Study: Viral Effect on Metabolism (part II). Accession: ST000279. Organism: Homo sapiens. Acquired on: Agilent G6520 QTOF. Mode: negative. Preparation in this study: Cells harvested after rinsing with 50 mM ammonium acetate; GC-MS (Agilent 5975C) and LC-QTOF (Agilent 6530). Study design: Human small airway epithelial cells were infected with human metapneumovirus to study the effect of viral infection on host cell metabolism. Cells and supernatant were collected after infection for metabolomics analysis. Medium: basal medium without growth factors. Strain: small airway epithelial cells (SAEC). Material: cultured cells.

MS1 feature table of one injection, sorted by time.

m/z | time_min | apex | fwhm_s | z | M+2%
168.966 | 27.58 | 9.9e2 | 46 | - | -
435.283 | 27.60 | 2.5e3 | 56 | - | -
262.077 | 27.60 | 1.6e3 | 11 | - | -
307.011 | 27.60 | 1.5e3 | 13 | - | -
419.255 | 27.60 | 1.2e3 | 14 | - | -
210.970 | 27.60 | 9.8e2 | 14 | - | -
196.995 | 27.63 | 2.5e3 | 79 | - | -
326.021 | 27.63 | 9.7e2 | 56 | - | -
195.035 | 27.65 | 1.6e3 | 71 | - | -
215.036 | 27.65 | 1.3e3 | 35 | - | -
490.306 | 27.65 | 1.0e3 | 11 | - | -
470.260 | 27.65 | 9.7e2 | 6 | - | -
350.111 | 27.65 | 9.7e2 | 51 | - | -
178.986 | 27.66 | 1.4e3 | 51 | - | -
268.156 | 27.66 | 1.2e3 | 10 | - | -
462.292 | 27.66 | 1.0e3 | 10 | - | -
450.312 | 27.68 | 1.3e3 | 5 | - | -
191.021 | 27.70 | 2.1e3 | 41 | - | -
347.089 | 27.70 | 1.1e3 | 30 | - | -
564.337 | 27.71 | 1.1e3 | 17 | - | -
173.078 | 27.71 | 1.1e3 | 59 | - | -
430.251 | 27.71 | 1.0e3 | 15 | - | -
341.029 | 27.73 | 1.3e3 | 60 | - | -
316.064 | 27.73 | 9.6e2 | 25 | - | -
474.282 | 27.75 | 1.2e3 | 24 | - | -
306.079 | 27.75 | 1.0e3 | 21 | - | -
418.250 | 27.76 | 1.7e3 | 45 | - | -
268.155 | 27.76 | 1.4e3 | 32 | - | -
487.285 | 27.76 | 1.2e3 | 26 | - | -
419.265 | 27.76 | 1.1e3 | 12 | - | -
297.025 | 27.76 | 9.6e2 | 6 | - | -
186.972 | 27.80 | 1.9e3 | 7 | - | -
192.904 | 27.80 | 1.4e3 | 81 | - | -
334.144 | 27.80 | 1.3e3 | 43 | - | -
183.008 | 27.80 | 1.0e3 | 57 | - | -
145.033 | 27.80 | 9.6e2 | 61 | - | -
117.000 | 27.81 | 1.3e3 | 35 | - | -
274.881 | 27.81 | 9.7e2 | 30 | - | -
592.333 | 27.83 | 1.2e3 | 10 | - | -
248.055 | 27.83 | 1.1e3 | 12 | - | -
344.999 | 27.85 | 2.2e3 | 49 | - | -
225.076 | 27.85 | 1.4e3 | 14 | - | -
337.233 | 27.85 | 1.4e3 | 8 | - | -
462.284 | 27.85 | 1.2e3 | 11 | - | -
487.280 | 27.85 | 1.1e3 | 41 | - | -
625.394 | 27.85 | 9.9e2 | 13 | - | -
397.134 | 27.86 | 9.6e2 | 11 | - | -
489.296 | 27.88 | 1.1e3 | 32 | - | -
156.950 | 27.90 | 2.0e3 | 10 | - | -
248.051 | 27.91 | 1.4e3 | 22 | - | -
352.856 | 27.93 | 1.1e3 | 138 | - | -
263.039 | 27.95 | 1.7e3 | 13 | - | -
304.172 | 27.95 | 1.4e3 | 18 | - | -
263.103 | 27.95 | 1.2e3 | 40 | - | -
565.330 | 27.95 | 1.1e3 | 12 | - | -
236.177 | 27.95 | 1.1e3 | 18 | - | -
417.268 | 27.96 | 1.3e3 | 28 | - | -
352.037 | 28.00 | 1.6e3 | 65 | - | -
755.458 | 28.00 | 1.4e3 | 114 | - | -
448.263 | 28.01 | 1.6e3 | 29 | - | -
191.020 | 28.05 | 2.2e3 | 50 | - | -
460.302 | 28.05 | 1.1e3 | 14 | - | -
352.040 | 28.08 | 1.3e3 | 6 | - | -
236.175 | 28.08 | 1.1e3 | 37 | - | -
316.064 | 28.10 | 1.2e3 | 47 | - | -
345.000 | 28.11 | 1.7e3 | 13 | - | -
210.921 | 28.16 | 1.6e3 | 10 | - | -
391.241 | 28.16 | 1.4e3 | 18 | - | -
356.994 | 28.18 | 1.2e3 | 241 | - | -
420.257 | 28.18 | 1.0e3 | 11 | - | -
117.000 | 28.20 | 1.3e3 | 56 | - | -
171.102 | 28.20 | 1.0e3 | 28 | - | -
297.030 | 28.20 | 1.0e3 | 13 | - | -
564.341 | 28.20 | 9.7e2 | 20 | - | -
287.101 | 28.21 | 9.8e2 | 38 | - | -
423.095 | 28.23 | 1.1e3 | 29 | - | -
195.034 | 28.25 | 1.5e3 | 14 | - | -
341.030 | 28.25 | 1.4e3 | 27 | - | -
474.279 | 28.25 | 1.1e3 | 29 | - | -
369.102 | 28.25 | 1.1e3 | 40 | - | -
253.217 | 28.26 | 1.7e3 | 89 | - | -
311.172 | 28.26 | 9.7e2 | 11 | - | -
208.935 | 28.30 | 2.5e3 | 68 | - | -
233.924 | 28.30 | 1.7e3 | 92 | - | -
194.057 | 28.30 | 1.2e3 | 18 | - | -
397.137 | 28.30 | 1.0e3 | 28 | - | -
192.902 | 28.30 | 9.6e2 | 8 | - | -
307.013 | 28.31 | 2.0e3 | 66 | - | -
254.023 | 28.33 | 1.1e3 | 31 | - | -
276.048 | 28.33 | 1.1e3 | 46 | - | -
263.044 | 28.35 | 2.0e3 | 36 | - | -
210.926 | 28.35 | 1.8e3 | 19 | - | -
446.275 | 28.36 | 1.0e3 | 10 | - | -
263.041 | 28.40 | 2.7e3 | 80 | - | -
134.974 | 28.40 | 9.7e2 | 119 | - | -
327.016 | 28.41 | 2.5e3 | 166 | - | -
234.926 | 28.41 | 1.1e3 | 14 | - | -
565.328 | 28.41 | 1.1e3 | 58 | - | -
365.243 | 28.43 | 1.3e3 | 5 | - | -
352.037 | 28.45 | 1.8e3 | 57 | - | -
214.913 | 28.45 | 9.8e2 | 11 | - | -
176.929 | 28.46 | 9.7e2 | 29 | - | -
344.993 | 28.48 | 1.6e3 | 21 | - | -
337.235 | 28.48 | 1.6e3 | 98 | - | -
334.144 | 28.48 | 1.2e3 | 40 | - | -
417.272 | 28.48 | 1.2e3 | 12 | - | -
286.100 | 28.50 | 1.4e3 | 25 | - | -
286.102 | 28.51 | 1.8e3 | 37 | - | -
271.079 | 28.53 | 1.8e3 | 8 | - | -
445.277 | 28.53 | 1.1e3 | 26 | - | -
195.034 | 28.55 | 1.5e3 | 13 | - | -
418.254 | 28.55 | 1.3e3 | 11 | - | -
476.328 | 28.55 | 1.1e3 | 10 | - | -
383.116 | 28.56 | 1.2e3 | 22 | - | -
391.241 | 28.56 | 1.2e3 | 12 | - | -
402.995 | 28.56 | 1.1e3 | 263 | - | -
194.982 | 28.56 | 1.0e3 | 13 | - | -
341.030 | 28.58 | 1.6e3 | 81 | - | -
344.995 | 28.60 | 1.8e3 | 55 | - | -
255.025 | 28.61 | 1.4e3 | 20 | - | -
417.267 | 28.61 | 1.1e3 | 76 | - | -
423.098 | 28.61 | 1.1e3 | 9 | - | -
530.964 | 28.61 | 9.7e2 | 34 | - | -
310.901 | 28.63 | 1.3e3 | 50 | - | -
309.004 | 28.63 | 1.0e3 | 12 | - | -
383.121 | 28.66 | 1.1e3 | 9 | - | -
1177.238 | 28.68 | 1.5e3 | 248 | - | -
1041.042 | 28.68 | 1.5e3 | 190 | - | -
119.136 | 28.68 | 1.4e3 | 58 | - | -
489.298 | 28.68 | 1.1e3 | 20 | - | -
984.999 | 28.68 | 1.0e3 | 54 | - | -
347.209 | 28.68 | 9.7e2 | 31 | - | -
326.022 | 28.71 | 1.2e3 | 14 | - | -
215.036 | 28.75 | 1.4e3 | 72 | - | -
435.279 | 28.76 | 1.5e3 | 59 | - | -
263.103 | 28.76 | 1.2e3 | 14 | - | -
347.012 | 28.81 | 1.3e3 | 13 | - | -
183.008 | 28.85 | 9.9e2 | 22 | - | -
195.034 | 28.86 | 1.5e3 | 7 | - | -
194.983 | 28.86 | 1.1e3 | 11 | - | -
446.273 | 28.86 | 1.0e3 | 42 | - | -
291.102 | 28.91 | 1.6e3 | 57 | - | -
326.021 | 28.91 | 1.0e3 | 110 | - | -
286.912 | 28.93 | 2.5e3 | 101 | 1 | -
156.949 | 28.93 | 2.0e3 | 39 | - | -
365.244 | 28.95 | 1.2e3 | 8 | - | -
489.303 | 28.95 | 1.0e3 | 32 | - | -
289.118 | 28.95 | 9.7e2 | 21 | - | -
605.997 | 29.00 | 1.1e3 | 266 | - | -
194.987 | 29.00 | 1.0e3 | 6 | - | -
476.320 | 29.00 | 1.0e3 | 55 | - | -
276.050 | 29.00 | 9.8e2 | 11 | - | -
195.037 | 29.01 | 1.3e3 | 54 | - | -
334.144 | 29.01 | 1.2e3 | 28 | - | -
254.022 | 29.01 | 1.1e3 | 48 | - | -
286.050 | 29.03 | 1.3e3 | 19 | - | -
380.978 | 29.05 | 1.7e3 | 11 | - | -
609.356 | 29.05 | 1.3e3 | 20 | - | -
366.053 | 29.05 | 1.1e3 | 52 | - | -
418.250 | 29.06 | 1.3e3 | 34 | - | -
191.021 | 29.08 | 1.9e3 | 75 | - | -
608.374 | 29.08 | 1.1e3 | 10 | - | -
423.088 | 29.09 | 1.1e3 | 9 | - | -
263.103 | 29.11 | 1.2e3 | 13 | - | -
463.290 | 29.13 | 1.2e3 | 58 | - | -
210.928 | 29.14 | 1.7e3 | 11 | - | -
432.264 | 29.14 | 1.7e3 | 64 | - | -
234.924 | 29.14 | 1.2e3 | 42 | - | -
391.245 | 29.14 | 1.2e3 | 9 | - | -
297.032 | 29.16 | 1.0e3 | 29 | - | -
780.028 | 29.19 | 1.1e3 | 241 | - | -
286.047 | 29.21 | 1.3e3 | 31 | - | -
255.026 | 29.23 | 1.8e3 | 73 | - | -
344.988 | 29.24 | 2.0e3 | 11 | - | -
365.109 | 29.24 | 1.8e3 | 313 | - | -
288.910 | 29.24 | 1.5e3 | 36 | - | -
156.950 | 29.26 | 1.6e3 | 127 | - | -
208.935 | 29.28 | 2.6e3 | 333 | - | -
461.291 | 29.28 | 1.5e3 | 19 | - | -
116.998 | 29.28 | 1.2e3 | 23 | - | -
418.254 | 29.28 | 1.2e3 | 9 | - | -
194.986 | 29.28 | 1.1e3 | 6 | - | -
248.049 | 29.29 | 1.6e3 | 67 | - | -
365.257 | 29.29 | 1.2e3 | 9 | - | -
237.089 | 29.31 | 1.0e3 | 10 | - | -
449.286 | 29.33 | 1.4e3 | 52 | - | -
183.006 | 29.33 | 1.1e3 | 23 | - | -
404.230 | 29.33 | 9.7e2 | 18 | - | -
352.037 | 29.34 | 1.8e3 | 64 | - | -
261.057 | 29.34 | 1.7e3 | 101 | - | -
248.047 | 29.38 | 1.8e3 | 8 | - | -
448.264 | 29.38 | 1.4e3 | 41 | - | -
269.247 | 29.38 | 1.1e3 | 85 | - | -
446.272 | 29.38 | 9.8e2 | 29 | - | -
608.378 | 29.38 | 9.7e2 | 32 | - | -
263.102 | 29.39 | 1.1e3 | 12 | - | -
311.167 | 29.39 | 1.0e3 | 13 | - | -
599.377 | 29.43 | 1.0e3 | 67 | - | -
176.931 | 29.44 | 1.0e3 | 32 | - | -
423.095 | 29.44 | 9.7e2 | 54 | - | -
316.063 | 29.46 | 1.0e3 | 55 | - | -
461.292 | 29.49 | 1.4e3 | 47 | - | -
307.011 | 29.53 | 2.2e3 | 133 | - | -
210.928 | 29.53 | 1.5e3 | 14 | - | -
275.221 | 29.53 | 1.5e3 | 20 | - | -
225.079 | 29.56 | 2.0e3 | 128 | - | -
183.007 | 29.58 | 1.1e3 | 20 | - | -
369.099 | 29.58 | 1.1e3 | 28 | - | -
494.972 | 29.61 | 1.2e3 | 6 | - | -
248.053 | 29.63 | 1.6e3 | 23 | - | -
304.169 | 29.63 | 1.1e3 | 72 | - | -
194.986 | 29.63 | 9.9e2 | 15 | - | -
341.027 | 29.64 | 1.5e3 | 25 | - | -
435.281 | 29.66 | 9.7e2 | 12 | - | -
336.898 | 29.68 | 1.4e3 | 48 | - | -
487.279 | 29.68 | 1.0e3 | 18 | - | -
119.136 | 29.69 | 1.2e3 | 56 | - | -
263.103 | 29.69 | 1.1e3 | 8 | - | -
262.074 | 29.71 | 1.6e3 | 118 | - | -
609.355 | 29.71 | 1.1e3 | 48 | - | -
344.988 | 29.73 | 2.1e3 | 19 | - | -
194.984 | 29.73 | 1.1e3 | 9 | - | -
311.170 | 29.76 | 1.3e3 | 51 | - | -
391.238 | 29.76 | 1.1e3 | 30 | - | -
310.901 | 29.76 | 1.1e3 | 37 | - | -
263.099 | 29.83 | 1.2e3 | 14 | - | -
347.010 | 29.84 | 9.8e2 | 19 | - | -
351.094 | 29.86 | 2.1e3 | 167 | - | -
448.264 | 29.86 | 1.5e3 | 101 | - | -
286.047 | 29.86 | 1.3e3 | 39 | - | -
192.068 | 29.86 | 1.1e3 | 10 | - | -
269.045 | 29.86 | 9.7e2 | 28 | - | -
263.042 | 29.89 | 2.3e3 | 73 | - | -
341.032 | 29.93 | 1.5e3 | 5 | - | -
344.993 | 29.94 | 1.6e3 | 15 | - | -
291.103 | 29.94 | 1.4e3 | 42 | - | -
434.292 | 29.96 | 1.5e3 | 42 | - | -
263.101 | 29.96 | 1.0e3 | 21 | - | -
183.007 | 29.98 | 1.0e3 | 21 | - | -
196.995 | 29.99 | 1.6e3 | 41 | - | -
297.153 | 29.99 | 9.9e2 | 61 | - | -
116.999 | 30.01 | 1.2e3 | 41 | - | -
254.139 | 30.01 | 1.0e3 | 54 | - | -
145.032 | 30.01 | 9.6e2 | 44 | - | -
327.016 | 30.03 | 2.2e3 | 61 | - | -
271.026 | 30.03 | 1.9e3 | 47 | - | -
276.049 | 30.03 | 1.1e3 | 67 | - | -
234.924 | 30.03 | 1.1e3 | 66 | - | -
334.146 | 30.04 | 1.1e3 | 6 | - | -
263.104 | 30.06 | 1.1e3 | 9 | - | -
446.267 | 30.06 | 9.8e2 | 12 | - | -
312.987 | 30.08 | 1.9e3 | 130 | - | -
254.022 | 30.08 | 1.3e3 | 15 | - | -
237.088 | 30.08 | 1.2e3 | 9 | - | -
210.924 | 30.09 | 1.6e3 | 29 | - | -
344.986 | 30.13 | 1.9e3 | 23 | - | -
341.029 | 30.13 | 1.9e3 | 206 | - | -
430.974 | 30.13 | 1.5e3 | 148 | - | -
195.034 | 30.13 | 1.3e3 | 32 | - | -
310.903 | 30.14 | 1.0e3 | 25 | - | -
233.926 | 30.14 | 1.0e3 | 41 | - | -
316.064 | 30.14 | 9.7e2 | 43 | - | -
334.143 | 30.16 | 1.3e3 | 124 | - | -
608.381 | 30.18 | 1.1e3 | 45 | - | -
286.047 | 30.19 | 1.1e3 | 44 | - | -
366.053 | 30.19 | 1.1e3 | 76 | - | -
288.913 | 30.19 | 1.1e3 | 13 | - | -
391.230 | 30.19 | 1.0e3 | 9 | - | -
271.022 | 30.21 | 1.6e3 | 6 | - | -
261.056 | 30.21 | 1.5e3 | 11 | - | -
248.053 | 30.23 | 1.7e3 | 24 | - | -
307.015 | 30.23 | 1.6e3 | 10 | - | -
286.050 | 30.23 | 1.1e3 | 15 | - | -
352.857 | 30.23 | 1.0e3 | 63 | - | -
352.041 | 30.24 | 1.4e3 | 4 | - | -
186.976 | 30.24 | 1.3e3 | 14 | - | -
609.353 | 30.24 | 1.1e3 | 14 | - | -
432.267 | 30.26 | 1.5e3 | 6 | - | -
473.281 | 30.26 | 1.1e3 | 10 | - | -
297.151 | 30.26 | 1.1e3 | 91 | - | -
432.262 | 30.28 | 1.4e3 | 6 | - | -
195.040 | 30.29 | 1.0e3 | 12 | - | -
268.156 | 30.29 | 9.9e2 | 31 | - | -
234.049 | 30.31 | 1.6e3 | 107 | - | -
473.287 | 30.33 | 1.2e3 | 14 | - | -
369.099 | 30.34 | 1.4e3 | 36 | - | -
361.190 | 30.34 | 1.0e3 | 65 | - | -
233.922 | 30.38 | 1.0e3 | 17 | - | -
194.937 | 30.39 | 1.7e3 | 10 | - | -
344.992 | 30.39 | 1.5e3 | 23 | - | -
352.036 | 30.41 | 2.1e3 | 54 | - | -
194.984 | 30.41 | 1.4e3 | 52 | - | -
444.971 | 30.49 | 1.9e3 | 58 | - | -
271.024 | 30.51 | 1.6e3 | 11 | - | -
263.102 | 30.51 | 1.3e3 | 13 | - | -
248.053 | 30.54 | 1.5e3 | 10 | - | -
330.986 | 30.56 | 3.0e3 | 7 | - | -
291.101 | 30.56 | 1.3e3 | 10 | - | -
435.270 | 30.56 | 1.1e3 | 8 | - | -
276.049 | 30.59 | 1.3e3 | 55 | - | -
186.975 | 30.59 | 1.2e3 | 18 | - | -
234.047 | 30.61 | 1.1e3 | 9 | - | -
248.049 | 30.63 | 1.7e3 | 21 | - | -
530.965 | 30.64 | 1.2e3 | 88 | - | -
250.032 | 30.64 | 9.9e2 | 34 | - | -
432.263 | 30.66 | 1.7e3 | 206 | - | -
210.928 | 30.66 | 1.4e3 | 20 | - | -
116.999 | 30.66 | 1.1e3 | 135 | - | -
288.911 | 30.66 | 9.7e2 | 29 | - | -
292.891 | 30.68 | 1.7e3 | 82 | - | -
204.913 | 30.68 | 1.0e3 | 80 | - | -
275.219 | 30.68 | 1.0e3 | 104 | - | -
459.311 | 30.69 | 1.2e3 | 71 | - | -
237.091 | 30.71 | 1.2e3 | 77 | - | -
336.898 | 30.71 | 1.1e3 | 126 | - | -
194.937 | 30.73 | 1.8e3 | 46 | - | -
310.900 | 30.73 | 1.1e3 | 31 | - | -
255.026 | 30.74 | 2.0e3 | 54 | - | -
271.027 | 30.74 | 1.5e3 | 11 | - | -
234.049 | 30.74 | 1.4e3 | 17 | - | -
195.037 | 30.74 | 1.1e3 | 40 | - | -
251.019 | 30.74 | 9.9e2 | 9 | - | -
397.135 | 30.81 | 9.7e2 | 69 | - | -
263.041 | 30.83 | 2.3e3 | 17 | - | -
196.996 | 30.83 | 1.5e3 | 56 | - | -
430.973 | 30.84 | 1.5e3 | 33 | - | -
211.064 | 30.88 | 1.8e3 | 218 | - | -
475.298 | 30.88 | 1.1e3 | 64 | - | -
365.258 | 30.88 | 1.0e3 | 14 | - | -
580.963 | 30.88 | 9.8e2 | 98 | - | -
286.102 | 30.89 | 2.1e3 | 162 | - | -
176.985 | 30.93 | 9.8e2 | 7 | - | -
204.913 | 30.94 | 1.1e3 | 51 | - | -
419.238 | 30.94 | 1.0e3 | 13 | - | -
347.010 | 30.96 | 1.0e3 | 24 | - | -
366.051 | 30.96 | 1.0e3 | 34 | - | -
291.101 | 30.99 | 1.7e3 | 85 | - | -
325.184 | 30.99 | 1.3e3 | 52 | - | -
418.251 | 31.01 | 1.0e3 | 44 | - | -
288.909 | 31.01 | 9.6e2 | 29 | - | -
138.019 | 31.03 | 1.1e3 | 43 | - | -
196.999 | 31.03 | 1.1e3 | 9 | - | -
263.045 | 31.06 | 2.1e3 | 14 | - | -
248.051 | 31.06 | 1.8e3 | 66 | - | -
210.923 | 31.09 | 1.5e3 | 23 | - | -
237.090 | 31.09 | 1.4e3 | 37 | - | -
194.057 | 31.09 | 1.2e3 | 155 | - | -
366.055 | 31.09 | 1.0e3 | 25 | - | -
277.052 | 31.09 | 9.7e2 | 29 | - | -
211.063 | 31.13 | 1.6e3 | 17 | - | -
275.216 | 31.13 | 1.2e3 | 12 | - | -
365.260 | 31.18 | 1.4e3 | 24 | - | -
194.985 | 31.18 | 1.3e3 | 154 | - | -
369.101 | 31.18 | 1.1e3 | 50 | - | -
156.952 | 31.19 | 1.4e3 | 17 | - | -
234.048 | 31.19 | 1.3e3 | 33 | - | -
344.989 | 31.21 | 1.4e3 | 27 | - | -
383.119 | 31.23 | 1.0e3 | 101 | - | -
530.966 | 31.23 | 1.0e3 | 23 | - | -
220.065 | 31.29 | 1.5e3 | 141 | - | -
311.168 | 31.31 | 1.3e3 | 115 | - | -
461.294 | 31.31 | 1.0e3 | 12 | - | -
340.039 | 31.31 | 1.0e3 | 16 | - | -
271.023 | 31.33 | 1.7e3 | 43 | - | -
194.938 | 31.34 | 1.6e3 | 24 | - | -
352.036 | 31.34 | 1.5e3 | 16 | - | -
691.975 | 31.36 | 1.0e3 | 50 | - | -
327.015 | 31.39 | 1.9e3 | 42 | - | -
156.954 | 31.41 | 1.2e3 | 5 | - | -
210.927 | 31.44 | 1.5e3 | 29 | - | -
414.253 | 31.44 | 1.3e3 | 28 | 1 | -
307.009 | 31.46 | 1.7e3 | 7 | - | -
196.995 | 31.46 | 1.4e3 | 36 | - | -
263.099 | 31.46 | 1.2e3 | 14 | - | -
475.302 | 31.46 | 9.7e2 | 11 | - | -
448.267 | 31.48 | 1.2e3 | 7 | - | -
434.290 | 31.48 | 9.7e2 | 16 | - | -
286.047 | 31.49 | 1.2e3 | 37 | - | -
334.143 | 31.49 | 1.1e3 | 72 | - | -
269.247 | 31.51 | 1.3e3 | 109 | - | -
367.062 | 31.51 | 1.0e3 | 20 | - | -
287.102 | 31.51 | 9.7e2 | 28 | - | -
263.042 | 31.54 | 2.1e3 | 40 | - | -
351.094 | 31.54 | 2.1e3 | 174 | - | -
255.027 | 31.54 | 1.9e3 | 44 | - | -
706.992 | 31.54 | 1.1e3 | 29 | - | -
755.456 | 31.56 | 1.0e3 | 82 | - | -
194.057 | 31.58 | 9.7e2 | 28 | - | -
263.039 | 31.59 | 2.0e3 | 9 | - | -
125.008 | 31.61 | 9.9e2 | 192 | - | -
195.038 | 31.63 | 1.1e3 | 42 | - | -
254.021 | 31.66 | 9.8e2 | 5 | - | -
366.053 | 31.68 | 1.1e3 | 23 | - | -
344.994 | 31.69 | 1.4e3 | 19 | - | -
414.253 | 31.69 | 1.2e3 | 64 | 1 | -
119.136 | 31.69 | 1.2e3 | 98 | - | -
210.926 | 31.71 | 1.6e3 | 77 | - | -
307.010 | 31.71 | 1.6e3 | 5 | - | -
156.950 | 31.71 | 1.2e3 | 17 | - | -
186.974 | 31.74 | 1.4e3 | 111 | - | -
